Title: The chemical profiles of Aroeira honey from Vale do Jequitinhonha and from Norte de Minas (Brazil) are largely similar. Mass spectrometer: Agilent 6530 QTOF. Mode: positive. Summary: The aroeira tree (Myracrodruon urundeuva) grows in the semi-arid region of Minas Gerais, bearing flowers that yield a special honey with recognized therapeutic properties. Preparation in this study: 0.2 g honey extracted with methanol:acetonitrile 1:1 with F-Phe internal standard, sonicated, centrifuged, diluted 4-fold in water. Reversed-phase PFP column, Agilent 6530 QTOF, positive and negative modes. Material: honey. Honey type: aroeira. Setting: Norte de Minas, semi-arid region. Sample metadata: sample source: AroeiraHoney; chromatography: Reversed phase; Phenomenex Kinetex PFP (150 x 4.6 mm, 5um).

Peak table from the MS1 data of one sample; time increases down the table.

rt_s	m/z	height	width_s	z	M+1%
320	392.284	9.8e2	4	-	-
320	203.080	1.2e3	5	-	-
320	316.993	1.0e3	8	-	-
321	116.930	1.5e3	7	-	-
323	282.132	1.7e3	4	-	-
323	325.271	1.1e3	7	-	-
324	122.054	1.1e3	14	-	-
324	181.097	3.9e3	7	-	-
324	308.112	1.7e3	12	-	-
324	148.039	1.2e3	9	-	-
325	456.206	1.8e3	22	-	-
325	125.928	1.4e3	3	-	-
325	382.143	1.0e3	4	-	-
325	122.096	3.3e3	3	-	-
325	178.097	1.6e3	8	-	-
325	109.943	1.5e3	5	-	-
326	121.029	2.4e3	6	-	-
326	118.065	1.3e3	7	-	-
326	353.303	1.2e3	8	-	-
326	105.033	1.1e3	8	-	-
326	135.045	1.0e3	4	-	-
327	237.087	3.5e3	6	-	-
327	128.049	1.8e3	7	-	-
327	478.388	1.2e3	6	-	-
327	216.123	1.2e3	14	-	-
327	244.940	1.6e3	7	-	-
327	182.996	1.5e3	6	-	-
327	145.049	1.1e3	7	-	-
327	219.049	1.1e3	16	-	-
327	109.102	1.1e3	6	-	-
327	340.131	1.0e3	4	-	-
328	100.933	2.1e3	38	-	-
328	170.994	1.1e3	6	-	-
328	136.074	9.9e2	6	-	-
329	167.035	1.1e3	6	-	-
330	193.930	1.0e3	50	-	-
331	140.958	1.4e3	8	-	-
331	216.980	1.1e3	4	-	-
331	129.102	1.2e3	6	-	-
331	110.035	1.1e3	5	-	-
332	392.288	1.0e3	24	-	-
332	353.306	1.3e3	4	-	-
332	138.053	1.2e3	11	-	-
333	221.091	1.3e3	5	-	-
333	412.218	2.5e3	9	-	-
333	109.029	2.4e3	14	-	-
333	203.082	1.5e3	7	-	-
333	291.072	1.4e3	6	-	-
334	263.104	1.0e3	7	-	-
334	133.927	2.1e3	88	-	-
334	414.267	1.7e3	12	-	-
334	365.109	1.5e3	4	-	-
334	320.124	1.4e3	4	-	-
334	234.149	1.0e3	7	-	-
334	153.056	1.0e3	8	-	-
336	254.994	1.1e3	13	-	-
337	126.967	1.1e3	4	-	-
337	103.055	1.5e3	5	-	-
338	240.940	2.2e3	6	-	-
338	140.954	1.5e3	6	-	-
338	124.991	1.1e3	6	-	-
338	275.110	4.7e3	6	-	-
338	320.119	1.4e3	6	-	-
338	419.316	1.4e3	25	-	-
338	207.032	1.1e3	4	-	-
338	198.929	1.0e3	5	-	-
339	252.122	2.2e3	8	-	-
339	118.065	1.3e3	7	-	-
339	339.154	1.2e3	6	-	-
339	194.120	1.4e3	7	-	-
339	216.122	1.0e3	9	-	-
339	124.963	1.0e3	14	-	-
340	122.097	4.6e3	2	-	-
340	109.944	2.9e3	3	-	-
340	579.293	1.4e3	2	-	-
341	121.029	3.1e3	7	-	-
341	297.241	2.5e3	6	-	-
341	315.157	2.4e3	4	-	-
341	279.163	1.9e3	4	-	-
341	124.040	1.4e3	4	-	-
341	105.033	1.1e3	6	-	-
341	255.268	1.1e3	5	-	-
341	329.172	1.8e3	8	-	-
341	229.058	1.7e3	5	-	-
341	245.078	1.1e3	3	-	-
342	146.060	4.6e3	6	-	-
342	144.102	1.3e3	36	-	-
342	273.184	1.2e3	20	-	-
343	320.113	2.3e3	5	-	-
343	130.066	1.4e3	8	-	-
343	365.110	1.3e3	5	-	-
343	216.978	1.1e3	9	-	-
344	231.078	2.5e3	7	-	-
344	134.944	1.2e3	10	-	-
344	244.942	1.8e3	70	-	-
344	134.942	1.3e3	4	-	-
345	366.261	1.2e3	6	-	-
345	458.421	1.4e3	6	1	41
346	229.155	1.5e3	13	-	-
346	478.388	3.9e3	6	1	36
347	240.942	2.6e3	77	-	-
348	270.134	1.8e3	9	-	-
348	134.893	1.3e3	16	-	-
349	265.023	1.7e3	24	-	-
349	353.302	1.2e3	18	-	-
350	299.115	1.6e3	4	-	-
350	122.055	1.2e3	11	-	-
350	441.298	1.2e3	6	-	-
351	109.944	2.4e3	3	-	-
351	254.137	1.5e3	2	-	-
351	124.961	9.8e2	8	-	-
351	122.096	2.9e3	3	-	-
351	365.104	1.6e3	11	-	-
351	120.081	1.5e3	6	-	-
352	121.030	2.0e3	9	-	-
352	250.216	1.1e3	4	-	-
353	251.168	4.3e3	22	-	-
353	149.059	1.8e3	6	-	-
353	255.268	1.1e3	5	-	-
354	323.128	1.1e3	4	-	-
354	322.129	4.0e3	5	-	-
354	262.108	1.1e3	5	-	-
354	207.033	1.1e3	14	-	-
354	174.991	1.0e3	7	-	-
354	943.990	1.0e3	6	-	-
355	339.154	2.3e3	4	-	-
355	279.159	1.8e3	27	1	26
355	313.176	1.1e3	11	-	-
355	180.042	1.1e3	4	-	-
355	146.061	1.0e3	7	-	-
355	543.182	2.7e3	4	1	25
355	234.156	1.9e3	9	-	-
355	399.139	1.2e3	5	-	-
356	263.092	1.3e3	3	-	-
356	140.985	1.0e3	4	-	-
356	160.076	4.3e3	5	-	-
356	297.242	1.7e3	8	-	-
356	351.120	1.2e3	6	-	-
356	132.043	1.2e3	5	-	-
357	412.217	2.7e3	15	1	27
357	353.170	1.5e3	4	-	-
358	383.146	3.5e3	5	1	32
358	310.130	1.2e3	12	-	-
358	252.124	1.9e3	21	-	-
358	123.044	1.9e3	5	-	-
358	279.162	1.8e3	9	-	-
358	141.958	1.4e3	22	-	-
359	165.055	2.8e3	4	-	-
359	140.957	1.4e3	50	-	-
359	265.021	1.2e3	2	-	-
359	214.143	1.4e3	20	-	-
359	176.092	1.3e3	27	-	-
359	137.965	1.2e3	14	-	-
360	119.050	1.0e3	8	-	-
360	122.096	3.2e3	3	-	-
360	297.239	2.9e3	5	-	-
360	161.060	2.7e3	13	-	-
360	329.173	2.5e3	9	-	-
360	122.967	2.2e3	3	-	-
360	315.158	2.1e3	5	1	29
360	109.944	1.6e3	3	-	-
360	179.070	1.3e3	4	-	-
360	111.046	1.2e3	16	-	-
360	145.122	1.2e3	4	-	-
360	255.270	1.0e3	3	-	-
361	273.184	1.5e3	8	-	-
361	126.966	1.3e3	14	-	-
361	325.272	1.1e3	12	-	-
361	393.298	2.5e3	29	1	26
361	219.049	1.0e3	5	-	-
362	381.144	3.2e3	175	-	-
362	179.073	1.1e3	6	-	-
362	102.128	2.5e3	15	-	-
362	174.102	1.5e3	4	-	-
362	392.287	1.0e3	23	-	-
363	116.931	1.5e3	47	-	-
363	134.942	1.0e3	18	-	-
364	135.044	1.8e3	24	-	-
364	141.001	1.2e3	9	-	-
364	122.054	1.1e3	12	-	-
365	511.191	1.9e3	4	-	-
367	308.113	1.3e3	7	-	-
367	121.029	2.2e3	8	-	-
367	146.060	1.2e3	5	-	-
368	144.102	1.2e3	7	-	-
368	167.034	1.5e3	24	-	-
368	178.123	1.4e3	8	-	-
368	422.325	1.1e3	17	-	-
369	122.096	2.8e3	5	-	-
369	329.170	1.4e3	4	-	-
369	109.943	1.0e3	4	-	-
369	490.193	3.2e3	6	1	29
370	100.933	2.0e3	41	-	-
370	124.040	1.4e3	9	-	-
370	136.061	1.6e3	9	-	-
370	216.978	1.2e3	14	-	-
371	265.024	1.7e3	20	-	-
371	111.045	1.1e3	21	-	-
371	412.219	3.1e3	11	1	23
371	152.981	1.8e3	36	-	-
